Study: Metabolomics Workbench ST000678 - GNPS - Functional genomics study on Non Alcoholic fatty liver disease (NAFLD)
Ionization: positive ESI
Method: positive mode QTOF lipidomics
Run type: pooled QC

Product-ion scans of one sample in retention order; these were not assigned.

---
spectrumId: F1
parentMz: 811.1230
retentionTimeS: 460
mz_values: [184.0730, 627.5227, 627.5901, 628.5441, 628.5870, 630.6261, 669.5883, 670.5550, 670.5981, 750.5635, 751.5792, 752.5255, 752.5751, 752.6089]
intensity_values: [38.77, 10.39, 55.16, 15.37, 14.22, 8.01, 11.03, 12.63, 18.59, 9.86, 100.00, 13.12, 34.64, 10.82]

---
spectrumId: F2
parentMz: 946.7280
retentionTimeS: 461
mz_values: [236.2385, 264.2691, 586.5927, 604.6038, 622.6102, 766.6636, 864.6618, 928.7045]
intensity_values: [7.06, 12.92, 13.06, 89.92, 16.09, 5.76, 4.18, 100.00]

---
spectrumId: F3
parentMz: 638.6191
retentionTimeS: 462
mz_values: [312.2603, 337.2744, 338.2777, 339.2856, 340.2937, 341.2963, 366.3095, 367.3122, 603.5262, 621.5371]
intensity_values: [6.58, 12.45, 24.84, 34.64, 34.62, 23.83, 4.73, 4.45, 100.00, 26.39]

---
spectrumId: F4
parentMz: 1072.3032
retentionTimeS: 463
mz_values: [266.9972, 281.0510, 341.0186, 355.0701, 371.1008, 429.0892, 445.1204, 503.1094, 519.1422, 664.4546, 665.4652, 1021.2341, 1037.2761, 1072.3065]
intensity_values: [1.55, 4.38, 4.14, 15.47, 12.67, 9.11, 9.59, 5.37, 1.61, 2.22, 2.13, 1.20, 10.38, 100.00]

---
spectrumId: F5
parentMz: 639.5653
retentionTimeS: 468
mz_values: [313.2712, 314.2765, 338.2773, 339.2869, 340.2911, 341.2992, 342.3022, 365.2995, 366.3072, 367.3077, 603.5259, 604.5289, 622.5443, 639.5709]
intensity_values: [5.24, 6.48, 5.88, 13.16, 20.18, 19.43, 11.13, 4.19, 6.04, 4.12, 4.79, 100.00, 22.02, 100.00]

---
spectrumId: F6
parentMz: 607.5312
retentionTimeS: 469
mz_values: [262.2501, 325.2762, 339.2890, 353.3031, 383.1429, 439.1951, 495.2587, 495.2810, 515.4996, 551.3289, 589.5229, 589.5601, 589.5793, 607.5266]
intensity_values: [4.39, 33.57, 51.76, 4.27, 3.42, 5.26, 10.08, 4.53, 4.45, 14.33, 59.86, 8.88, 16.06, 100.00]

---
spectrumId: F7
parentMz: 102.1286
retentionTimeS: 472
mz_values: [60.0470, 60.0837, 102.1286]
intensity_values: [75.83, 27.83, 100.00]

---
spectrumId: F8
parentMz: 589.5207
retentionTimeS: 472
mz_values: [313.2760, 314.2771, 315.2807, 316.2818, 552.5136, 553.5093, 554.5130, 572.5253, 589.5229]
intensity_values: [7.43, 16.37, 23.17, 12.17, 3.34, 3.60, 48.27, 4.29, 100.00]

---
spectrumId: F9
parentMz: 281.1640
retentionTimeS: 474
mz_values: [121.0282, 149.0228, 150.0254, 151.0282, 206.0916, 207.0924, 281.1678]
intensity_values: [4.33, 55.37, 84.42, 100.00, 11.77, 13.64, 20.59]

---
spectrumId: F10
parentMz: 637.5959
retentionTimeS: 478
mz_values: [271.2415, 272.2440, 289.2520, 290.2546, 313.2736, 314.2766, 339.2880, 340.2912, 341.3021, 342.3065, 363.2890, 364.2918, 602.5218, 620.5323]
intensity_values: [7.47, 6.90, 11.90, 14.24, 77.95, 68.04, 7.18, 7.23, 18.14, 21.24, 11.85, 14.97, 100.00, 37.70]

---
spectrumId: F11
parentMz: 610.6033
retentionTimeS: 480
mz_values: [311.2585, 313.2760, 337.2719, 339.2899, 341.3079, 575.4999, 577.5135, 593.5082]
intensity_values: [40.62, 14.78, 7.77, 59.67, 10.03, 100.00, 7.73, 5.47]

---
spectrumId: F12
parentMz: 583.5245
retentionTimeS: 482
mz_values: [313.2736, 327.2939, 565.5199, 583.5300]
intensity_values: [37.70, 36.47, 100.00, 14.18]

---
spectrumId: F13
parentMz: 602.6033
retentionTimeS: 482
mz_values: [224.2372, 236.2376, 254.2479, 264.2690, 314.2789, 315.2773, 328.2924, 329.2967, 567.5242, 572.5739, 584.5754]
intensity_values: [9.95, 100.00, 16.65, 8.38, 6.07, 4.84, 6.23, 5.36, 28.43, 6.39, 25.33]

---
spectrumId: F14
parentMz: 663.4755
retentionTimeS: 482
mz_values: [287.2381, 288.2416, 339.2902, 340.2940, 341.3061, 342.3096, 361.2749, 362.2785, 364.2935, 495.2669, 551.3282, 607.3902, 628.5391, 646.5498]
intensity_values: [18.92, 16.78, 61.52, 59.28, 97.41, 100.00, 18.21, 23.16, 12.70, 19.10, 18.12, 22.71, 96.73, 75.05]

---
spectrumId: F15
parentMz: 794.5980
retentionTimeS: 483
mz_values: [132.1382, 262.2517, 349.3452, 361.2729, 375.2918, 434.3401, 484.2800, 508.3768, 614.6046, 632.6477, 653.5656, 776.5920, 792.1716, 794.5985]
intensity_values: [3.02, 0.62, 0.63, 12.74, 0.76, 9.38, 1.45, 0.66, 0.94, 0.69, 15.19, 0.65, 0.63, 100.00]

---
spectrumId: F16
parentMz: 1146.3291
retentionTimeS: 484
mz_values: [221.0848, 266.9987, 281.0529, 341.0170, 355.0712, 371.1024, 429.0895, 445.1202, 503.1074, 519.1406, 577.1268, 1095.2587, 1111.2843, 1146.3281]
intensity_values: [0.75, 1.24, 3.64, 3.79, 13.89, 11.90, 11.24, 9.36, 3.88, 1.93, 1.05, 1.26, 14.44, 100.00]

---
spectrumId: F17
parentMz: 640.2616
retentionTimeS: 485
mz_values: [339.2897, 340.2934, 341.2965, 603.5352, 604.5384, 605.5407, 623.5530]
intensity_values: [36.13, 56.74, 34.79, 4.11, 26.37, 100.00, 10.42]

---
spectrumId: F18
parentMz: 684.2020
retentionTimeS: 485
mz_values: [147.0659, 207.0338, 221.0829, 267.0005, 281.0496, 295.1004, 341.0183, 355.0714, 400.9864, 429.0885, 489.0601, 684.2021]
intensity_values: [1.49, 2.21, 4.69, 2.14, 3.38, 1.20, 18.29, 10.78, 2.31, 26.76, 1.27, 100.00]

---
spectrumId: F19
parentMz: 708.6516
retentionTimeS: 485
mz_values: [88.0776, 88.1127, 184.0775, 495.2571, 495.2806, 551.3244, 551.3516, 604.5206, 607.3895, 643.5220, 648.5150, 663.4497, 675.4786, 708.6460]
intensity_values: [3.66, 44.56, 2.03, 2.36, 3.38, 3.28, 4.15, 4.66, 8.22, 3.08, 5.98, 19.42, 5.12, 100.00]

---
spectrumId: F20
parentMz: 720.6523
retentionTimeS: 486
mz_values: [100.1127, 184.0731, 321.2105, 322.2137, 377.2455, 378.2277, 579.5370, 605.5302, 605.5582, 660.4950, 720.6432]
intensity_values: [11.28, 10.99, 33.51, 31.35, 6.47, 4.30, 27.27, 4.24, 12.17, 100.00, 47.85]

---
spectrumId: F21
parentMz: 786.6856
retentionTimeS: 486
mz_values: [184.0732, 606.6180, 624.6307]
intensity_values: [87.66, 64.88, 100.00]

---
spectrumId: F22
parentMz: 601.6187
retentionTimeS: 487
mz_values: [300.2610, 313.2738, 314.2769, 327.2871, 328.2927, 342.3073, 566.5231, 584.5351]
intensity_values: [4.40, 24.11, 27.71, 23.40, 25.05, 5.09, 100.00, 7.04]

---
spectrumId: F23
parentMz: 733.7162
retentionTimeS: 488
mz_values: [88.1124, 184.0723, 185.0730, 313.2714, 314.2766, 420.3134, 421.3267, 592.5748, 628.5991, 632.5333, 646.5947, 698.5645, 698.5884, 733.7189]
intensity_values: [21.66, 72.08, 8.41, 10.89, 16.58, 8.48, 10.81, 6.11, 10.65, 4.86, 7.37, 5.10, 16.19, 100.00]

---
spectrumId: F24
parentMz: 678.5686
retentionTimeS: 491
mz_values: [245.2270, 263.2365, 353.2708, 379.2862, 381.3009, 407.3182, 409.3286, 573.4897, 601.5168, 643.5540, 661.5601, 678.5708]
intensity_values: [1.83, 2.09, 4.04, 12.43, 33.67, 6.28, 2.49, 4.40, 12.94, 6.51, 9.16, 100.00]

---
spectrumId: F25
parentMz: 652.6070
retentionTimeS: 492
mz_values: [327.2899, 339.2896, 342.3078, 353.3060, 365.3058, 617.5513, 635.5585]
intensity_values: [21.46, 44.58, 4.00, 41.67, 17.63, 100.00, 12.72]

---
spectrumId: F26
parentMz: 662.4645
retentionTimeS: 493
mz_values: [203.1790, 269.2256, 271.2436, 287.2374, 289.2538, 339.2909, 341.3062, 361.2746, 363.2911, 627.5367, 645.5444]
intensity_values: [6.39, 9.36, 5.76, 16.77, 10.93, 71.84, 100.00, 17.56, 13.91, 47.88, 56.76]

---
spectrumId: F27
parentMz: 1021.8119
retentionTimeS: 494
mz_values: [413.2639, 627.5410, 630.5745, 631.5286, 631.5877, 870.7045, 1004.7424, 1021.8066]
intensity_values: [49.73, 4.08, 12.40, 78.47, 9.20, 6.00, 7.68, 100.00]

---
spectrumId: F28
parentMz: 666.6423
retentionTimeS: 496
mz_values: [313.2727, 314.2768, 339.2890, 340.2935, 341.2983, 342.3090, 365.2982, 366.3080, 367.2928, 392.3232, 393.3280, 631.5560, 648.6276, 649.5676]
intensity_values: [4.92, 8.31, 7.02, 12.24, 10.27, 5.37, 5.83, 6.24, 10.58, 5.18, 5.00, 100.00, 7.71, 23.93]

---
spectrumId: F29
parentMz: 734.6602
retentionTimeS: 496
mz_values: [88.0779, 88.1121, 184.0727, 335.2229, 549.4750, 549.4917, 609.2475, 617.6004, 629.6281, 673.5161, 674.4626, 674.4996, 674.5253, 734.6619]
intensity_values: [6.52, 34.43, 93.73, 8.18, 6.11, 6.80, 8.28, 10.18, 6.54, 5.80, 14.86, 15.13, 9.19, 100.00]

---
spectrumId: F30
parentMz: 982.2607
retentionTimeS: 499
mz_values: [223.0636, 266.9920, 281.0517, 297.0785, 341.0190, 355.0698, 371.1040, 429.0774, 429.0991, 445.1264, 519.1445, 839.7171, 918.6978, 982.2628]
intensity_values: [2.38, 2.90, 3.20, 2.79, 4.77, 13.51, 16.09, 2.63, 7.43, 12.67, 4.19, 1.78, 2.60, 100.00]
